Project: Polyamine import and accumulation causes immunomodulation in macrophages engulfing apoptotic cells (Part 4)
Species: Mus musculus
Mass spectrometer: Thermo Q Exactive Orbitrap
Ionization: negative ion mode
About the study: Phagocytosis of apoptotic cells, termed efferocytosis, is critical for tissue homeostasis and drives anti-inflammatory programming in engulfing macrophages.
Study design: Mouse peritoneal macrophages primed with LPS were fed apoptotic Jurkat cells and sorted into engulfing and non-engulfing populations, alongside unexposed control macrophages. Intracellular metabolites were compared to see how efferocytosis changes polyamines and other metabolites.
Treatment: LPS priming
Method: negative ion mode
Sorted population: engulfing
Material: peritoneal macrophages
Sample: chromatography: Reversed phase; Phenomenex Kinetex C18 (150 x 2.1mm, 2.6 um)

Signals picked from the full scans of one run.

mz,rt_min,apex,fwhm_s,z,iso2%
170.832,0.58,6.6e5,4,-,-
330.870,0.58,6.0e5,4,-,-
622.960,0.58,5.1e5,5,1,-
208.866,0.58,4.5e5,5,-,-
544.951,0.58,4.0e5,5,1,-
168.835,0.58,3.7e5,4,-,-
172.829,0.58,3.0e5,4,-,-
720.938,0.58,2.6e5,4,1,-
776.857,0.58,2.0e5,3,-,-
78.957,0.58,1.5e7,3,-,-
526.824,0.58,1.0e6,4,-,-
624.800,0.58,9.5e5,3,-,-
428.847,0.58,8.1e5,4,-,-
640.933,0.58,5.5e5,4,1,46
366.846,0.58,2.9e5,4,-,-
270.867,0.58,2.8e5,4,-,-
259.022,0.58,2.8e5,6,-,-
124.965,0.58,2.0e5,3,-,-
722.778,0.59,2.4e5,3,-,-
229.011,0.59,2.2e5,4,-,-
117.018,0.60,5.4e5,4,-,-
292.923,0.60,1.4e7,3,-,-
390.900,0.60,3.1e6,2,-,-
488.877,0.60,9.0e5,2,-,-
294.927,0.60,3.5e5,3,-,-
135.893,0.60,3.2e5,6,-,-
125.034,0.60,2.7e5,4,-,-
586.854,0.60,2.5e5,2,-,-
194.945,0.61,5.5e7,3,1,2
176.935,0.61,2.4e7,3,-,-
78.957,0.61,2.1e7,2,-,-
122.968,0.61,8.4e6,4,-,-
129.018,0.61,3.7e6,3,1,-
134.893,0.61,3.4e6,6,-,-
412.882,0.61,2.4e6,2,-,-
146.045,0.61,1.4e6,4,1,-
132.029,0.61,1.0e6,5,-,-
136.890,0.61,1.0e6,6,-,-
158.924,0.61,6.1e5,3,-,-
196.894,0.61,6.1e5,4,-,-
123.968,0.61,4.0e5,4,-,-
140.010,0.61,3.1e5,3,-,-
178.939,0.61,2.8e5,3,-,-
96.968,0.62,2.0e8,3,1,1
132.945,0.62,6.3e7,2,1,34
216.928,0.62,4.0e6,2,-,-
314.905,0.62,3.4e6,2,-,-
85.028,0.62,1.6e6,2,1,-
198.917,0.62,7.4e5,1,-,-
434.864,0.62,5.2e5,1,-,-
135.028,0.62,4.5e5,2,-,-
252.905,0.62,4.1e5,1,-,-
195.975,0.62,3.3e5,1,-,-
197.972,0.62,1.9e5,1,-,-
154.927,0.62,2.1e7,1,-,-
156.924,0.62,6.9e6,1,-,-
274.887,0.62,2.1e6,1,-,-
103.013,0.62,1.7e6,12,-,-
136.916,0.62,1.3e6,1,-,-
70.945,0.62,1.1e6,2,-,-
72.942,0.62,8.5e5,2,-,-
144.868,0.62,7.6e5,2,-,-
146.865,0.62,7.2e5,1,-,-
142.972,0.62,5.8e5,1,-,-
87.971,0.62,5.1e5,2,-,-
138.913,0.62,4.6e5,1,-,-
368.985,0.62,3.0e5,1,-,-
89.968,0.62,2.9e5,2,-,-
351.012,0.62,2.5e5,1,-,-
193.978,0.62,2.4e5,1,-,-
148.863,0.62,2.3e5,1,-,-
212.886,0.63,6.2e6,1,-,-
270.845,0.63,2.5e6,1,-,-
272.842,0.63,2.3e6,1,-,-
330.801,0.63,1.6e6,1,-,-
80.973,0.63,1.3e6,3,-,-
328.804,0.63,1.2e6,1,-,-
248.863,0.63,8.3e5,1,-,-
250.860,0.63,7.2e5,1,-,-
82.970,0.63,6.5e5,3,-,-
252.857,0.63,2.5e5,1,-,-
162.841,0.63,2.2e5,1,-,-
94.924,0.63,6.0e7,2,-,-
268.801,0.63,1.8e7,1,-,-
270.798,0.63,1.2e7,1,-,-
152.882,0.63,1.1e7,1,-,-
150.885,0.63,1.1e7,1,-,-
266.804,0.63,1.1e7,1,-,-
210.842,0.63,8.8e6,1,-,-
208.845,0.63,6.4e6,1,-,-
326.759,0.63,5.2e6,1,-,-
328.756,0.63,4.1e6,1,-,-
212.839,0.63,4.1e6,1,-,-
154.880,0.63,3.8e6,1,-,-
272.795,0.63,3.7e6,1,-,-
386.715,0.63,3.1e6,1,-,-
384.718,0.63,3.0e6,1,-,-
324.762,0.63,2.8e6,1,-,-
502.632,0.63,2.8e6,1,-,-
444.674,0.63,2.3e6,1,-,-
560.591,0.63,2.2e6,1,-,-
442.677,0.63,2.1e6,1,-,-
504.629,0.63,2.0e6,1,-,-
500.635,0.63,2.0e6,1,-,-
562.588,0.63,1.7e6,1,-,-
330.753,0.63,1.7e6,1,-,-
343.994,0.63,1.7e6,2,1,-
446.671,0.63,1.6e6,1,-,-
388.712,0.63,1.5e6,1,-,-
382.721,0.63,1.1e6,1,-,-
234.868,0.63,8.6e5,2,-,-
236.865,0.63,5.8e5,2,-,-
274.792,0.63,5.8e5,1,-,-
352.783,0.63,4.9e5,1,-,-
468.700,0.63,4.9e5,1,-,-
410.741,0.63,3.9e5,1,-,-
350.786,0.63,3.8e5,1,-,-
294.824,0.63,3.4e5,2,-,-
392.752,0.63,2.9e5,1,-,-
92.926,0.64,8.7e7,1,-,-
292.845,0.64,3.4e6,1,-,-
278.830,0.64,2.6e6,1,-,-
290.848,0.64,2.6e6,1,-,-
276.832,0.64,1.9e6,1,-,-
234.886,0.64,1.8e6,1,-,-
232.889,0.64,1.8e6,1,-,-
294.842,0.64,1.7e6,1,-,-
108.901,0.64,1.2e6,1,-,-
220.870,0.64,1.2e6,1,-,-
218.873,0.64,1.2e6,1,-,-
110.898,0.64,7.7e5,2,-,-
236.883,0.64,6.1e5,1,-,-
334.792,0.64,5.8e5,1,-,-
292.827,0.64,4.7e5,2,-,-
162.911,0.64,4.7e5,1,-,-
222.867,0.64,3.4e5,1,-,-
116.971,0.64,2.7e7,2,1,35
102.955,0.64,9.3e6,2,-,-
104.952,0.64,3.3e6,2,-,-
256.934,0.64,2.0e6,1,-,-
316.890,0.64,1.7e6,1,-,-
338.937,0.64,1.6e6,1,-,-
258.931,0.64,1.2e6,1,-,-
340.934,0.64,1.0e6,1,-,-
242.918,0.64,1.0e6,1,-,-
324.921,0.64,1.0e6,1,-,-
174.930,0.64,9.0e5,1,-,-
396.895,0.64,8.8e5,1,-,-
398.893,0.64,7.5e5,1,-,-
244.915,0.64,7.4e5,1,-,-
176.927,0.64,6.6e5,1,-,-
160.914,0.64,5.8e5,1,-,-
103.951,0.64,5.4e5,2,-,-
384.877,0.64,4.6e5,1,-,-
382.880,0.64,4.6e5,1,-,-
310.906,0.64,4.1e5,1,-,-
456.849,0.64,3.3e5,2,-,-
258.913,0.64,3.0e5,2,-,-
298.923,0.64,2.9e5,1,-,-
105.948,0.64,2.4e5,1,-,-
244.897,0.64,2.3e5,2,-,-
260.928,0.64,2.1e5,1,-,-
215.032,0.65,5.9e7,2,1,33
89.023,0.65,6.0e6,2,1,-
113.023,0.65,3.6e6,1,1,-
101.023,0.65,3.1e6,2,-,-
71.012,0.65,2.6e6,2,-,-
280.978,0.65,2.1e6,3,-,-
213.016,0.65,2.0e6,2,-,-
143.034,0.65,1.8e6,2,1,-
198.975,0.65,1.6e6,2,-,-
177.039,0.65,1.1e6,1,-,-
131.034,0.65,8.0e5,2,-,-
184.959,0.65,6.7e5,2,-,-
159.029,0.65,5.1e5,1,-,-
200.972,0.65,4.6e5,2,-,-
295.050,0.65,3.3e5,1,-,-
175.024,0.65,3.3e5,1,-,-
334.950,0.65,2.7e5,3,-,-
319.094,0.65,2.6e5,1,-,-
350.962,0.65,2.2e5,3,-,-
99.007,0.65,1.9e5,1,-,-
179.055,0.65,1.5e7,2,1,1
237.091,0.65,3.0e6,2,1,4
225.061,0.65,2.9e6,2,1,-
119.034,0.65,2.6e6,2,1,-
161.044,0.65,2.5e6,2,1,-
239.077,0.65,1.8e6,2,1,-
87.007,0.65,1.3e6,2,-,-
348.966,0.65,7.3e5,3,-,-
359.119,0.65,7.2e5,1,1,-
164.956,0.65,6.4e5,3,-,-
321.080,0.65,5.3e5,5,-,-
277.033,0.65,5.0e5,1,-,-
149.044,0.65,3.9e5,2,-,-
260.976,0.65,3.2e5,3,-,-
307.064,0.65,2.1e5,5,-,-
246.960,0.65,1.9e5,3,-,-
261.059,0.65,1.9e5,4,-,-
82.953,0.66,4.1e5,3,-,-
